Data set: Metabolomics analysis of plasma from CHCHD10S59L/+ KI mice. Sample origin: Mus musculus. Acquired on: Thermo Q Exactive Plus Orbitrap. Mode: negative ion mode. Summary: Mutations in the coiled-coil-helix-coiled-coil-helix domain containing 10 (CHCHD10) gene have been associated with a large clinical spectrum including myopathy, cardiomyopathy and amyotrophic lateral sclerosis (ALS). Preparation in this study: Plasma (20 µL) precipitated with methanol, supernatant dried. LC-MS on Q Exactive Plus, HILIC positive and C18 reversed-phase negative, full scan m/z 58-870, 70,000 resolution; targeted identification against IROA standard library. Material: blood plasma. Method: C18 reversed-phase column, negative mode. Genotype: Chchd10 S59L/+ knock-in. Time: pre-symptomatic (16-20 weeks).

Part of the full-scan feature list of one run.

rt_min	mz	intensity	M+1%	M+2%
10.89	209.118	1.7e5	-	-
10.89	114.933	6.0e5	-	-
10.89	395.256	1.6e5	-	-
10.89	180.102	2.4e5	-	-
10.90	201.149	8.8e5	12	-
10.90	344.999	1.6e5	-	-
10.91	262.145	2.6e5	19	-
10.91	303.182	2.1e5	-	-
10.91	272.187	1.7e5	-	-
10.91	146.960	5.6e5	-	-
10.91	243.124	1.5e5	-	-
10.92	370.224	2.6e5	24	-
10.92	117.918	6.8e5	-	-
10.92	373.227	2.1e5	-	-
10.93	249.111	5.3e5	12	-
10.93	193.087	4.4e5	-	-
10.93	469.202	4.0e5	-	-
10.93	183.138	3.0e5	-	-
10.93	317.099	1.7e5	-	-
10.93	540.366	5.9e5	31	-
10.93	255.124	2.7e5	-	-
10.94	391.213	6.8e5	24	-
10.94	213.113	9.6e5	12	-
10.94	177.091	4.2e5	11	-
10.94	319.153	3.9e5	15	-
10.94	118.926	3.5e5	-	-
10.94	245.049	2.8e5	-	-
10.94	626.312	2.7e5	56	-
10.94	281.101	1.4e5	-	-
10.95	342.102	6.8e5	22	17
10.95	498.356	6.5e5	33	-
10.95	440.122	4.1e5	-	-
10.95	228.160	4.1e5	20	-
10.95	507.342	4.0e5	48	-
10.95	326.129	3.5e5	-	-
10.95	441.298	2.7e5	-	-
10.95	508.110	2.7e5	-	-
10.95	350.006	2.5e5	-	-
10.95	371.104	2.4e5	-	-
10.95	195.102	2.0e5	-	-
10.95	575.330	1.8e5	38	-
10.95	313.120	1.7e5	-	-
10.95	203.018	1.5e5	-	-
10.95	372.135	7.6e5	-	-
10.95	278.153	2.6e5	-	-
10.95	584.302	1.9e5	47	-
10.96	446.139	6.7e5	24	-
10.96	300.135	4.9e5	-	-
10.96	582.114	1.5e5	-	-
10.96	264.158	8.4e5	-	-
10.96	225.150	3.5e5	25	-
10.96	302.132	1.8e5	-	-
10.97	118.926	3.3e5	-	-
10.97	267.144	3.1e5	-	-
10.97	514.127	3.1e5	-	-
10.97	202.026	2.6e5	-	-
10.97	303.172	1.7e5	-	-
10.97	394.116	1.5e5	-	-
10.97	287.151	9.4e5	18	-
10.97	309.133	3.1e5	-	-
10.98	369.229	2.5e5	19	-
10.98	388.235	1.5e5	-	-
10.99	207.102	2.3e5	-	-
10.99	329.245	1.6e5	-	-
10.99	333.208	1.6e5	-	-
10.99	269.011	1.5e5	-	-
11.00	199.097	1.7e5	-	-
11.00	253.075	1.5e5	-	-
11.01	250.076	2.0e5	-	-
11.01	244.156	2.0e5	-	-
11.02	191.107	2.5e5	-	-
11.02	212.137	1.6e5	-	-
11.02	209.154	4.5e5	17	-
11.02	634.301	3.0e5	38	-
11.02	257.176	2.4e5	17	-
11.02	303.172	1.9e5	-	-
11.03	321.132	2.6e5	23	-
11.03	385.272	1.7e5	-	-
11.04	323.148	6.6e5	15	-
11.05	345.229	4.4e5	25	-
11.05	272.187	4.3e5	20	-
11.05	118.926	3.3e5	-	-
11.05	391.136	1.9e5	-	-
11.05	367.261	1.4e5	-	-
11.05	273.171	1.4e5	-	-
11.05	304.213	4.0e5	-	-
11.05	262.145	3.3e5	14	-
11.05	325.222	2.6e5	-	-
11.05	290.029	1.5e5	-	-
11.05	395.256	6.6e5	22	-
11.06	628.348	2.8e5	-	-
11.06	594.306	1.8e5	43	-
11.06	145.050	5.4e5	-	-
11.07	118.926	3.2e5	-	-
11.07	367.212	1.5e5	-	-
11.07	185.081	1.5e5	-	-
11.07	261.026	2.7e5	-	-
11.08	342.000	2.2e5	-	-
11.08	166.924	1.8e5	-	-
11.09	399.203	4.9e5	23	-
11.09	612.316	3.9e5	30	-
11.10	367.224	8.3e5	20	-
11.10	431.229	5.2e5	-	-
11.10	210.150	3.0e5	-	-
11.10	299.187	2.2e5	-	-
11.10	255.160	2.7e5	16	-
11.10	269.140	2.0e5	-	-
11.10	453.212	1.5e5	-	-
11.11	392.206	2.3e5	-	-
11.11	388.235	1.8e5	-	-
11.11	327.172	1.7e5	25	-
11.12	118.926	3.2e5	-	-
11.12	309.171	2.9e5	25	-
11.14	409.271	4.8e5	27	-
11.14	225.113	4.8e5	13	-
11.14	285.171	2.4e5	-	-
11.14	327.182	3.7e5	20	-
11.14	367.261	2.1e5	23	-
11.14	439.283	1.7e5	-	-
11.15	191.107	3.2e5	17	-
11.15	313.098	3.1e5	14	-
11.15	427.282	2.3e5	-	-
11.15	387.102	3.6e5	18	-
11.15	357.204	2.2e5	19	-
11.16	319.114	8.4e5	15	-
11.16	483.218	5.0e5	30	-
11.16	381.085	1.9e5	-	-
11.16	411.076	1.7e5	-	-
11.17	214.145	8.6e5	14	-
11.17	173.118	8.2e5	-	-
11.17	327.218	7.0e5	23	-
11.17	554.382	4.6e5	34	-
11.17	282.133	1.5e5	-	-
11.17	323.148	6.5e5	17	-
11.17	640.328	3.3e5	38	-
11.17	391.136	2.1e5	23	-
11.18	397.222	6.1e5	21	-
11.18	118.926	3.4e5	-	-
11.18	287.187	2.6e5	-	-
11.18	465.209	2.6e5	20	-
11.18	512.371	4.3e5	31	-
11.18	327.229	3.9e5	17	-
11.18	239.129	1.8e5	-	-
11.19	608.302	3.3e5	31	-
11.19	388.271	2.4e5	-	-
11.20	270.208	2.2e5	-	-
11.21	258.171	3.1e5	-	-
11.21	199.043	5.5e5	-	-
11.21	331.192	4.1e5	-	-
11.21	342.229	3.5e5	25	-
11.21	369.229	2.2e5	19	-
11.22	187.133	8.1e5	10	-
11.22	253.145	3.5e5	19	-
11.22	387.243	2.3e5	22	36
11.22	241.145	2.3e5	-	-
11.22	255.122	2.3e5	-	-
11.23	351.266	1.6e5	-	-
11.23	329.176	1.8e5	-	-
11.23	114.989	1.7e5	-	-
11.23	257.176	1.6e5	-	-
11.24	117.918	7.9e5	-	-
11.25	488.239	2.9e5	-	-
11.25	399.203	4.3e5	23	-
11.25	333.169	3.4e5	21	-
11.25	410.222	2.2e5	-	-
11.26	213.149	7.4e5	14	-
11.26	259.192	5.3e5	18	-
11.26	145.050	5.0e5	-	-
11.26	353.198	4.8e5	20	-
11.26	185.118	3.1e5	14	-
11.26	146.938	3.3e5	-	-
11.27	316.185	1.5e5	-	-
11.27	393.240	2.6e5	24	-
11.28	354.229	5.4e5	23	-
11.28	118.926	3.6e5	-	-
11.28	211.134	5.1e5	15	-
11.29	283.153	7.6e5	15	-
11.29	351.141	3.3e5	-	-
11.29	403.211	2.5e5	-	-
11.30	335.223	7.4e5	23	-
11.30	227.129	6.6e5	15	-
11.30	289.203	4.1e5	18	-
11.30	363.218	2.4e5	30	-
11.30	381.229	2.1e5	25	-
11.30	426.124	1.7e5	21	-
11.30	199.134	2.9e5	-	-
11.30	237.150	2.8e5	15	-
11.30	324.180	1.8e5	-	-
11.30	256.192	9.6e5	14	-
11.30	471.198	1.7e5	-	-
11.31	270.172	1.8e5	-	-
11.31	443.157	1.9e5	26	-
11.31	376.271	1.5e5	-	-
11.32	307.117	8.8e5	18	-
11.32	118.926	2.8e5	-	-
11.32	409.271	2.7e5	25	-
11.32	375.104	2.2e5	23	-
11.32	154.063	1.6e5	-	-
11.33	228.160	7.3e5	-	-
11.34	379.213	2.0e5	-	-
11.34	333.208	8.5e5	20	-
11.34	374.255	7.2e5	-	-
11.34	118.926	3.2e5	-	-
11.34	401.195	2.1e5	-	-
11.35	313.203	1.7e5	-	-
11.35	351.218	1.6e5	-	-
11.35	359.264	1.6e5	-	-
11.35	406.155	1.5e5	-	-
11.35	541.126	1.4e5	-	-
11.35	467.122	1.5e5	-	-
11.36	473.139	3.7e5	-	-
11.36	399.134	2.4e5	-	-
11.36	155.143	1.5e5	-	-
11.37	220.146	8.5e5	10	-
11.37	405.151	8.0e5	-	-
11.37	497.139	6.0e5	24	-
11.37	393.102	3.0e5	-	-
11.37	491.122	2.8e5	23	-
11.37	351.135	2.7e5	-	-
11.37	329.152	2.3e5	-	-
11.37	633.114	1.6e5	-	-
11.37	375.259	1.5e5	-	-
11.38	145.050	4.6e5	-	-
11.38	423.135	4.2e5	26	-
11.38	587.360	1.8e5	-	-
11.38	559.109	1.7e5	-	-
11.38	283.192	1.6e5	-	-
11.38	343.213	1.6e5	-	-
11.38	287.187	1.5e5	-	-
11.38	309.171	8.4e5	16	-
11.38	341.197	3.4e5	21	-
11.38	316.156	3.3e5	-	-
11.38	565.126	2.3e5	26	-
11.38	242.140	2.1e5	-	-
11.38	377.159	1.6e5	-	-
11.38	327.180	1.5e5	-	-
11.38	259.192	8.6e5	18	-
11.38	399.203	4.8e5	24	-
11.38	359.208	2.2e5	-	-
11.41	114.989	1.7e5	-	-
11.41	329.245	1.5e5	-	-
11.41	323.223	4.8e5	20	-
11.41	344.245	4.5e5	21	-
11.41	179.107	1.6e5	-	-
11.42	634.301	1.6e5	35	-
11.42	411.287	5.3e5	25	-
11.42	281.140	2.9e5	-	-
11.42	285.165	1.6e5	-	-
11.42	340.213	2.4e5	-	-
11.42	287.223	2.0e5	-	-
11.43	118.926	3.1e5	-	-
11.43	357.248	4.2e5	13	-
11.43	292.154	2.7e5	-	-
11.44	299.187	1.0e6	-	-
11.44	269.176	1.6e5	-	-
11.44	211.134	5.6e5	14	-
11.44	732.297	1.7e5	42	-
11.45	662.294	6.1e5	26	-
11.45	664.310	4.8e5	36	8
11.45	730.281	2.2e5	38	-
11.45	367.174	1.6e5	-	-
11.45	331.214	2.3e5	-	-
11.45	300.190	1.7e5	-	-
11.46	230.986	2.4e5	-	-
11.47	267.161	6.0e5	18	-
11.47	324.219	1.6e5	-	-
11.47	342.229	2.7e5	23	-
11.47	354.229	1.9e5	-	-
11.47	258.916	1.8e5	-	-
11.48	256.903	4.7e5	-	-
11.48	353.234	1.6e5	-	-
11.48	401.117	5.2e5	16	-
11.48	254.906	4.6e5	-	-
11.48	327.113	3.0e5	-	-
11.48	395.100	2.4e5	16	-
11.48	469.105	2.1e5	-	-
11.48	463.088	1.6e5	-	-
11.49	228.160	3.2e5	12	-
11.50	284.224	2.5e5	19	-
11.50	258.900	1.7e5	-	-
11.50	225.149	1.7e5	-	-
11.51	347.185	4.2e5	21	-
11.51	118.926	3.1e5	-	-
11.51	270.172	2.0e5	-	-
11.52	351.180	3.0e5	19	-
11.52	394.891	1.9e5	-	-
11.53	255.160	7.4e5	18	-
11.53	277.142	2.2e5	-	-
11.55	295.155	2.1e5	-	-
11.55	405.265	1.7e5	29	-
11.55	326.904	1.6e5	-	-
11.55	132.922	6.6e5	-	-
11.55	242.082	1.5e5	-	-
11.55	399.203	1.0e6	23	-
11.56	117.918	7.8e5	-	-
11.56	431.229	2.0e5	-	-
11.57	118.926	2.9e5	-	-
11.57	251.129	1.7e5	-	-
11.57	475.268	9.1e5	33	-
11.57	407.281	7.4e5	26	-
11.57	372.240	5.6e5	27	-
11.57	326.234	4.9e5	18	-
11.57	543.256	3.4e5	28	-
11.57	255.122	1.8e5	-	-
11.57	333.208	1.8e5	-	-
11.58	187.133	8.7e5	-	-
11.58	349.203	2.7e5	16	-
11.58	259.192	2.0e5	-	-
11.58	227.165	9.4e5	19	6
11.59	157.086	3.6e5	-	-
11.59	303.218	2.5e5	-	-
11.59	114.989	1.8e5	-	-
11.59	201.149	4.8e5	-	-
11.59	343.249	2.3e5	-	-
11.59	339.200	1.9e5	-	-
11.60	229.181	8.1e5	15	-
11.60	338.196	3.7e5	-	-
11.60	297.169	1.7e5	-	-
11.61	354.229	5.7e5	19	-
11.61	211.134	1.7e5	-	-
11.61	283.155	1.7e5	-	-
11.63	290.140	2.3e5	-	-
11.63	351.179	6.0e5	14	-
11.63	419.167	1.6e5	-	-
11.64	451.271	6.6e5	30	-
11.64	492.355	2.0e5	-	-
11.64	117.918	7.5e5	-	-
11.64	132.922	7.2e5	-	-
11.64	327.218	5.1e5	17	-
11.64	511.249	2.8e5	40	-
11.64	333.136	1.8e5	-	-
11.65	311.223	3.4e5	23	-
11.65	385.235	1.8e5	-	-
11.65	302.026	2.4e5	-	-
11.65	307.192	1.8e5	-	-
11.65	387.240	1.5e5	-	-
11.65	395.292	1.5e5	-	-
11.66	208.098	1.8e5	-	-
11.66	473.328	2.1e5	38	-
11.66	245.176	1.7e5	-	-
11.67	329.234	3.1e5	-	-
11.67	213.149	3.0e5	18	-
11.68	254.176	4.9e5	17	-
11.68	225.149	4.6e5	18	-
11.68	353.234	3.4e5	19	-
11.68	197.118	1.5e5	-	-
11.69	421.223	1.8e5	36	-
11.69	118.926	3.0e5	-	-
11.70	241.145	4.1e5	15	-
11.70	282.208	1.6e5	-	-
11.70	92.928	1.5e5	-	-
11.70	273.208	6.9e5	16	-
11.70	341.195	1.8e5	-	-
11.71	316.250	9.3e5	18	-
11.71	146.960	5.9e5	-	-
11.71	351.218	1.7e5	-	-
11.71	554.311	2.4e5	38	-
11.72	257.049	7.6e5	8	-
11.72	491.045	1.8e5	-	-
11.72	286.052	3.2e5	17	-
11.72	313.203	1.8e5	-	-
11.73	342.229	2.4e5	26	-
11.74	499.172	2.5e5	27	-
11.74	421.156	2.2e5	27	33
11.74	511.249	3.6e5	34	-
11.75	315.218	1.8e5	-	-
11.75	117.918	7.7e5	-	-
11.75	351.179	3.8e5	21	-
11.75	114.989	2.0e5	-	-
11.75	256.192	4.6e5	14	-
11.76	358.170	2.3e5	-	-
11.76	339.218	4.7e5	23	-
11.76	354.229	3.1e5	22	-
11.77	146.960	5.0e5	-	-
11.77	365.195	4.7e5	22	-
11.77	298.239	1.6e5	-	-
11.77	185.118	1.6e5	-	-
11.78	347.146	4.0e5	14	-
11.78	415.133	2.1e5	-	-
11.78	269.176	2.5e5	-	-
11.79	523.262	2.1e5	29	-
11.79	455.275	3.9e5	24	12
11.80	118.926	2.8e5	-	-
11.80	283.192	1.7e5	-	-
11.80	360.276	9.6e5	22	-
11.80	114.989	1.7e5	-	-
11.82	556.327	2.4e5	28	-
11.82	118.926	3.1e5	-	-
11.82	342.229	2.9e5	20	-
11.83	117.918	7.7e5	-	-
11.84	102.956	7.9e5	-	-
11.84	104.953	3.0e5	-	-
11.84	164.926	5.1e5	-	-
11.85	370.260	1.6e5	-	-
11.86	114.989	1.5e5	-	-
11.87	253.181	1.9e5	-	-
11.87	348.232	1.4e5	-	-
11.88	241.181	8.3e5	-	-
11.88	118.926	2.9e5	-	-
11.88	355.211	6.5e5	19	-
